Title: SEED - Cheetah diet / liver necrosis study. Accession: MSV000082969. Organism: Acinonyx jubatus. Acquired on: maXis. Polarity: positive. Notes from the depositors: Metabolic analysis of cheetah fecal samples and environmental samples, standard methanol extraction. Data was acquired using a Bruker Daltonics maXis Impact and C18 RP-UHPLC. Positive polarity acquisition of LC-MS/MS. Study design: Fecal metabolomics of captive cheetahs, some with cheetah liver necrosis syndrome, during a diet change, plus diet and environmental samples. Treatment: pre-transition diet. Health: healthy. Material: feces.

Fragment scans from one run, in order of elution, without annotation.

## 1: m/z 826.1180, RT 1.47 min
146.0614 [21] 159.0923 [12] 188.0705 [349] 189.0746 [27] 205.0965 [151] 206.1010 [16] 540.0045 [14] 622.0292 [999] 623.0318 [163] 624.0335 [27]

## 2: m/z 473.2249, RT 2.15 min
86.0962 [29] 105.0651 [85] 116.0717 [119] 155.0844 [42] 185.0953 [55] 189.0864 [29] 195.0762 [599] 196.0787 [68] 197.1292 [35] 216.0978 [91] 223.0710 [999] 224.0741 [144] 229.1217 [37] 241.0814 [43] 243.1348 [56] 294.1428 [84] 322.1429 [65] 323.1381 [45]

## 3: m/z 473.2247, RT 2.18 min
116.0715 [193] 171.0763 [74] 195.0395 [28] 195.0771 [562] 196.0808 [137] 197.1296 [38] 213.0914 [32] 217.1198 [28] 223.0711 [999] 224.0738 [152] 229.1230 [40] 233.1493 [38] 243.1305 [27] 294.1431 [135] 296.0619 [35] 309.1254 [30] 322.1387 [46] 471.1400 [27]

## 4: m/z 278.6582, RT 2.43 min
72.0799 [94] 84.0434 [67] 84.0829 [83] 86.0984 [177] 102.0545 [66] 110.0708 [999] 118.0616 [47] 120.0792 [62] 121.0318 [52] 129.1011 [92] 130.0674 [54] 130.0854 [64] 136.0764 [47] 146.0604 [135] 153.0497 [47] 159.0908 [57] 159.1160 [95] 164.1172 [63] 166.0610 [215] 178.1336 [200] 187.0714 [49] 188.0714 [273] 189.0741 [88] 197.0619 [49] 209.1378 [79] 220.1119 [60] 223.1562 [154] 237.1334 [135]

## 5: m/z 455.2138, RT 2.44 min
70.0651 [11] 72.0815 [14] 116.0704 [128] 120.0792 [23] 122.0599 [24] 149.0724 [13] 161.0699 [17] 166.0510 [25] 167.0831 [22] 173.0534 [14] 179.0813 [15] 195.0767 [677] 196.0799 [63] 213.0881 [23] 223.0715 [999] 224.0745 [118] 225.0778 [13] 232.1439 [26] 276.1367 [11] 294.1457 [75] 295.1477 [16] 322.1386 [64]

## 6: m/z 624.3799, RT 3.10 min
126.0550 [28] 167.1185 [13] 195.1131 [35] 199.1796 [12] 203.1032 [64] 227.1756 [10] 300.1558 [141] 301.1591 [26] 331.9543 [13] 351.9611 [11] 393.9710 [31] 397.2085 [300] 398.2108 [60] 413.9757 [15] 415.9731 [15] 455.9892 [24] 475.9965 [27] 477.9896 [49] 540.0064 [116] 541.0098 [13] 558.0194 [41] 622.0284 [999]

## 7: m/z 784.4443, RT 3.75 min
120.0811 [27] 155.0808 [34] 173.0937 [55] 183.1510 [51] 185.0934 [37] 185.1650 [64] 189.0877 [126] 211.1427 [42] 213.0882 [181] 213.1604 [233] 214.0869 [28] 214.1640 [57] 229.1205 [91] 230.1126 [54] 235.1073 [28] 245.0762 [55] 247.1260 [57] 311.1725 [25] 314.1376 [44] 326.2475 [27] 342.1305 [321] 343.1330 [49] 344.1378 [27] 360.1384 [27] 362.1563 [56] 413.2031 [30] 441.1977 [115] 455.2098 [25] 459.2094 [999] 460.2112 [210] 461.2163 [47] 554.2793 [31] 572.2946 [145] 573.3010 [75] 667.3776 [49] 784.4439 [165]

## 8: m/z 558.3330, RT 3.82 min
70.0642 [98] 72.0823 [59] 86.0972 [153] 110.0722 [61] 137.0599 [85] 148.0051 [230] 150.0034 [85] 151.0414 [82] 155.1168 [103] 169.1348 [55] 171.1152 [55] 179.0696 [65] 183.1475 [43] 197.1297 [53] 200.1396 [195] 201.1224 [63] 201.1468 [47] 203.1201 [268] 211.1442 [72] 214.1209 [60] 215.1395 [999] 216.1404 [84] 217.1367 [86] 228.1298 [68] 229.1218 [83] 229.1556 [54] 231.1179 [222] 245.1302 [111] 282.1826 [60] 328.1781 [49] 335.2388 [73] 341.2214 [59] 430.2640 [55] 483.2297 [54] 501.2488 [65] 519.2548 [60]

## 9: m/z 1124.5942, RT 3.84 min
189.0896 [205] 204.0858 [75] 211.1443 [69] 214.1200 [80] 215.1394 [816] 230.1147 [63] 316.1498 [60] 388.1485 [66] 424.2648 [82] 425.2755 [542] 426.2793 [146] 442.2021 [60] 469.2062 [70] 487.2209 [95] 524.3459 [115] 567.2072 [79] 584.2274 [188] 601.2598 [115] 602.2554 [60] 635.3406 [68] 636.3415 [66] 638.2758 [64] 638.3830 [68] 665.2928 [83] 666.2364 [62] 666.2872 [142] 672.3196 [70] 682.3142 [116] 683.3008 [606] 684.3036 [187] 700.3286 [999] 701.3318 [331] 702.3289 [68] 910.4646 [320] 911.4612 [99] 1124.5955 [971]

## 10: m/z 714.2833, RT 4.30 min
229.1543 [21] 326.2084 [21] 342.2053 [5] 411.2506 [19] 413.2711 [8] 428.7110 [5] 518.2495 [12] 522.2312 [6] 534.2275 [9] 536.2603 [54] 537.2613 [11] 539.2591 [6] 552.2347 [67] 553.2380 [20] 554.2411 [21] 555.2386 [11] 570.2393 [6] 573.3061 [16] 574.2939 [7] 698.2490 [6] 698.3198 [75] 699.3190 [20] 700.3240 [6] 714.2833 [999]

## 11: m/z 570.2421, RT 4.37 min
85.0313 [62] 86.0947 [55] 120.0794 [108] 127.0385 [57] 141.0156 [61] 188.0587 [51] 199.1792 [111] 201.1208 [65] 206.0825 [58] 225.1028 [63] 227.1772 [161] 229.1548 [485] 230.1580 [55] 235.1085 [53] 326.2521 [86] 342.2358 [59] 426.1883 [50] 428.2447 [53] 534.2258 [87] 552.2292 [351] 553.2309 [96] 567.3378 [104] 568.2307 [243] 568.3589 [81] 570.2429 [999]

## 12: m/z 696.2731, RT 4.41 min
148.0034 [18] 462.2656 [12] 500.2455 [15] 502.2583 [7] 516.2080 [16] 517.2172 [7] 518.2540 [69] 519.2562 [16] 520.2678 [12] 534.2200 [189] 535.2201 [50] 536.2245 [20] 538.2775 [10] 555.2934 [7] 576.2330 [10] 680.3060 [29] 681.3138 [8] 696.2729 [999]

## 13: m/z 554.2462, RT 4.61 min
500.2173 [18] 518.2277 [25] 519.2284 [8] 536.2369 [107] 537.2400 [32] 538.2401 [10] 554.2463 [999]

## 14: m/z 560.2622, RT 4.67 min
121.1033 [19] 126.0207 [30] 144.0989 [16] 148.0028 [18] 197.1276 [16] 207.9979 [18] 242.0043 [33] 319.2490 [17] 337.2533 [53] 434.2956 [28] 464.2822 [15] 500.2168 [14] 505.2154 [14] 506.2314 [69] 507.2318 [39] 508.2356 [19] 524.2426 [86] 525.2482 [31] 536.2383 [27] 539.2284 [16] 543.2828 [16] 554.2426 [37] 555.2498 [25] 557.1892 [16] 557.2425 [103] 558.2396 [118] 558.3177 [23] 560.2630 [999]

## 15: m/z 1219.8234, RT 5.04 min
245.1544 [27] 271.1697 [58] 272.1738 [14] 317.2262 [18] 335.2378 [149] 336.2412 [40] 353.2482 [880] 354.2516 [228] 355.2559 [34] 371.2590 [450] 372.2621 [121] 373.2663 [22] 389.2693 [999] 390.2726 [276] 391.2762 [39] 407.2794 [108] 408.2834 [28] 795.5407 [53] 796.5458 [26] 797.5451 [11] 813.5510 [271] 814.5545 [141] 815.5565 [42]

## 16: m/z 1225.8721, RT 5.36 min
337.2533 [24] 355.2643 [728] 356.2675 [212] 357.2705 [27] 373.2751 [999] 373.8233 [12] 374.2782 [390] 375.2810 [53] 391.2850 [113] 392.2881 [29] 781.5632 [40] 782.5667 [22] 799.5734 [129] 800.5765 [67] 801.5798 [19] 817.5840 [363] 818.5870 [232] 819.5905 [63]

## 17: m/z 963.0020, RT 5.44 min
85.0291 [109] 129.0550 [231] 147.0640 [144] 163.0636 [64] 166.0876 [103] 189.1633 [85] 331.0985 [104] 335.2423 [63] 423.3621 [152] 424.3600 [97] 427.1226 [118] 441.3700 [193] 472.3520 [72] 491.2414 [137] 491.7423 [66] 500.2496 [137] 507.1339 [999] 508.1482 [159] 518.3398 [205] 519.3298 [76] 536.3380 [409] 541.0953 [74] 554.3499 [405] 570.2437 [58] 733.8207 [59] 736.9396 [62]

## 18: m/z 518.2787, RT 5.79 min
395.2290 [119] 411.2232 [240] 412.2220 [58] 413.2391 [292] 414.2418 [124] 427.1971 [64] 429.2313 [840] 430.2376 [212] 431.2495 [376] 432.2468 [177] 438.1991 [40] 447.2426 [999] 448.2506 [368] 449.2606 [553] 450.2612 [112] 465.2546 [923] 466.2582 [220] 467.2680 [325] 468.2717 [147] 477.2439 [43] 483.2792 [50] 493.2393 [41] 495.2603 [40]

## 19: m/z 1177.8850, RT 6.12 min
195.1384 [12] 215.1796 [11] 243.2112 [12] 321.2581 [13] 339.2687 [93] 340.2722 [24] 357.2795 [999] 357.8156 [12] 358.2825 [411] 359.2857 [52] 375.2895 [295] 376.2928 [79] 377.2959 [11] 393.2998 [35] 767.5815 [51] 768.5853 [27] 785.5920 [249] 786.5953 [139] 787.5993 [37]

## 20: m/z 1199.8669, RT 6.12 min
357.2797 [14] 415.2823 [999] 416.2858 [263] 417.2892 [42] 433.2927 [131] 434.2961 [32] 608.4190 [16] 608.9202 [13] 807.5743 [197] 808.5773 [108] 809.5817 [30]

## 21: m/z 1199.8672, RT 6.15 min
357.2797 [15] 413.2670 [106] 414.2697 [29] 415.2826 [999] 416.2859 [259] 417.2887 [39] 433.2932 [133] 434.2962 [35] 608.4193 [14] 608.9233 [11] 807.5747 [167] 808.5773 [92] 809.5801 [26]

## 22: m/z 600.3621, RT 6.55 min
498.3612 [87] 559.3316 [168] 560.3376 [113] 577.3417 [999] 578.3439 [469] 579.3428 [59] 595.3515 [289] 596.3455 [120] 597.3532 [42]

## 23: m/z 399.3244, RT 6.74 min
85.0272 [999] 133.1016 [324] 144.0993 [412] 283.1951 [456] 309.2795 [384] 311.2934 [703] 379.3165 [671] 380.3155 [527] 399.3239 [719]

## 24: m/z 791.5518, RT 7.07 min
397.2399 [114] 415.2555 [581] 416.2575 [140] 433.2632 [858] 434.2691 [301] 435.2730 [69] 451.2734 [999] 452.2766 [289] 453.2824 [97] 791.5491 [489]

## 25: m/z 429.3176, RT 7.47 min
85.0282 [65] 95.0816 [40] 165.0911 [46] 311.2962 [916] 312.3007 [104] 429.3192 [999]

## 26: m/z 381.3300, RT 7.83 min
111.0372 [155] 127.0329 [91] 129.0480 [210] 131.0258 [40] 145.0439 [139] 363.3164 [193] 364.3232 [54] 365.2991 [73] 381.3308 [999]

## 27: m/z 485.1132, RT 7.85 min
227.0382 [54] 485.1132 [999]

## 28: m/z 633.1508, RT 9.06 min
167.0593 [9] 223.0650 [28] 224.0655 [21] 225.0581 [27] 227.0453 [13] 266.9971 [11] 268.9952 [9] 281.0488 [8] 282.0504 [11] 283.0515 [9] 285.0120 [10] 286.0080 [10] 287.0081 [37] 297.0790 [8] 299.0605 [13] 300.0593 [15] 301.0590 [15] 309.2821 [7] 343.0161 [9] 355.0714 [34] 356.0744 [26] 357.0689 [79] 358.0716 [23] 359.0315 [8] 360.0262 [12] 361.0265 [17] 371.0970 [10] 373.0943 [12] 431.0941 [11] 631.4271 [7] 631.4769 [8] 633.1503 [999]

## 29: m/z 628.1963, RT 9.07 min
73.0463 [42] 147.0684 [50] 149.0451 [97] 153.0061 [27] 167.0588 [46] 207.0313 [73] 223.0645 [478] 224.0637 [76] 225.0441 [173] 266.9987 [160] 267.9994 [32] 281.0519 [198] 282.0505 [58] 283.0451 [42] 285.0102 [279] 286.0107 [88] 287.0037 [37] 297.0839 [37] 299.0624 [378] 300.0616 [81] 301.0564 [51] 341.0181 [101] 342.0142 [44] 355.0709 [999] 356.0711 [331] 357.0673 [232] 358.0679 [29] 359.0285 [157] 360.0258 [44] 361.0300 [72] 371.1007 [212] 372.1034 [82] 373.0911 [59] 374.0799 [26] 429.0874 [59] 430.0814 [32]

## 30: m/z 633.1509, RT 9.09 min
184.8872 [21] 208.0345 [22] 223.0635 [56] 225.0613 [34] 281.0502 [23] 283.2663 [46] 286.0051 [34] 287.0139 [28] 299.0583 [43] 300.0613 [20] 301.0586 [24] 303.0566 [25] 311.2941 [33] 355.0674 [60] 356.0713 [75] 357.0677 [104] 359.0349 [27] 361.0264 [20] 431.0934 [22] 631.5809 [23] 633.1505 [999]

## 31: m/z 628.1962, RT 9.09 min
73.0473 [77] 151.0435 [46] 184.8922 [51] 223.0642 [450] 224.0629 [145] 225.0444 [259] 267.0025 [70] 268.0015 [51] 281.0523 [135] 283.0482 [75] 285.0127 [337] 286.0071 [83] 297.0817 [71] 299.0649 [162] 300.0585 [61] 301.0551 [61] 303.0271 [52] 341.0167 [141] 342.0222 [69] 343.0128 [59] 355.0713 [999] 356.0707 [353] 357.0690 [220] 359.0312 [172] 360.0272 [126] 371.1017 [184] 372.1017 [114] 373.0934 [58] 429.0887 [53] 625.0342 [71] 625.5809 [46]

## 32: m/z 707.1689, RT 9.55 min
91.0581 [7] 167.0524 [10] 223.0631 [39] 224.0653 [16] 225.0439 [21] 227.0408 [8] 267.0004 [8] 268.0006 [10] 268.9954 [18] 281.0526 [17] 282.0544 [11] 283.0475 [14] 285.0095 [15] 286.0095 [17] 297.0823 [16] 299.0630 [29] 300.0638 [16] 301.0617 [19] 341.0248 [6] 343.0161 [10] 355.0721 [50] 356.0717 [35] 357.0722 [49] 358.0695 [8] 359.0279 [19] 360.0266 [9] 361.0293 [25] 371.0977 [11] 372.1042 [18] 373.1023 [23] 429.0879 [11] 430.0921 [12] 431.0869 [9] 432.0947 [7] 705.4818 [13] 707.1700 [999]

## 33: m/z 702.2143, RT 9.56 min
73.0478 [77] 149.0441 [63] 167.0555 [83] 223.0630 [370] 224.0634 [63] 225.0426 [124] 266.9999 [178] 281.0500 [214] 282.0524 [43] 283.0470 [42] 285.0107 [320] 286.0099 [110] 297.0803 [126] 298.0840 [51] 299.0627 [452] 300.0633 [96] 301.0609 [46] 341.0195 [150] 342.0201 [84] 343.0160 [67] 355.0706 [999] 356.0708 [237] 357.0677 [240] 359.0287 [317] 360.0267 [122] 361.0309 [91] 371.0999 [307] 372.1042 [105] 373.0985 [64] 415.0325 [47] 429.0866 [196] 430.0874 [104] 431.0869 [60] 432.0861 [34] 445.1223 [58] 446.1234 [48]

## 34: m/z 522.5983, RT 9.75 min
190.9032 [171] 522.5941 [999]

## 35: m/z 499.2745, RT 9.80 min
284.8158 [53] 497.3823 [68] 499.2752 [999]

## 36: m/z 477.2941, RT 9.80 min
91.0546 [74] 147.1178 [113] 177.0144 [38] 184.8910 [41] 253.0430 [999] 254.0454 [170] 271.0582 [63] 293.0818 [31] 307.1089 [55] 309.0657 [32] 309.1042 [783] 310.1103 [156] 327.1113 [34] 363.1828 [33] 365.1678 [391] 366.1715 [132] 383.1812 [42] 405.1927 [43] 461.2665 [91] 474.3450 [50]

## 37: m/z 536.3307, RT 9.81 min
123.1169 [32] 253.0434 [420] 254.0459 [70] 271.0482 [46] 281.2922 [85] 282.2809 [893] 283.2827 [181] 299.3078 [85] 300.3091 [49] 309.0505 [33] 309.1057 [720] 310.1064 [205] 318.7958 [43] 327.1152 [53] 336.8012 [35] 355.0682 [42] 365.1686 [999] 366.1691 [292] 383.1772 [74] 408.7927 [51] 421.2285 [133] 422.2330 [47] 426.7979 [35] 453.7837 [48] 499.2749 [407] 500.2776 [75]

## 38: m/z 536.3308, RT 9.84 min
253.0417 [185] 281.2919 [106] 282.2792 [999] 283.2788 [186] 284.8146 [73] 299.0596 [73] 299.3055 [220] 309.1045 [363] 310.1075 [58] 318.7957 [96] 327.1126 [51] 363.7885 [47] 365.1681 [385] 366.1687 [52] 381.7982 [50] 383.1762 [49] 408.7846 [67] 426.7908 [46] 471.7959 [60] 499.2722 [170] 533.3384 [51]

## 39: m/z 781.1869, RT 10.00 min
223.0647 [53] 224.0691 [15] 225.0475 [26] 267.0015 [14] 281.0526 [28] 282.0528 [24] 283.0475 [16] 284.8128 [21] 285.0097 [37] 286.0111 [20] 298.0883 [16] 299.0618 [58] 300.0624 [38] 301.0597 [30] 302.0539 [12] 341.0181 [21] 342.0186 [21] 343.0199 [18] 355.0716 [112] 356.0714 [51] 357.0665 [94] 358.0701 [21] 359.0289 [40] 360.0316 [32] 361.0249 [45] 362.0225 [12] 371.1001 [34] 372.1018 [20] 373.1004 [26] 374.0928 [16] 375.0990 [15] 429.0917 [30] 430.0902 [15] 431.0904 [30] 447.1160 [17] 781.1880 [999]

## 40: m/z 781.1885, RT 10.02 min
149.0481 [15] 150.0480 [15] 167.0544 [16] 223.0636 [51] 224.0648 [32] 225.0614 [24] 266.9988 [25] 267.9987 [15] 281.0528 [26] 285.0079 [26] 286.0115 [24] 287.0064 [20] 297.0827 [16] 299.0610 [75] 300.0628 [42] 301.0597 [33] 341.0202 [23] 342.0189 [16] 343.0136 [17] 355.0722 [133] 356.0717 [95] 357.0706 [99] 358.0630 [31] 359.0278 [33] 360.0286 [30] 361.0231 [34] 371.0949 [18] 372.1043 [21] 373.1000 [42] 417.0365 [14] 429.0863 [29] 431.0857 [37] 504.1059 [14] 505.1023 [18] 587.5485 [15] 781.1868 [999]
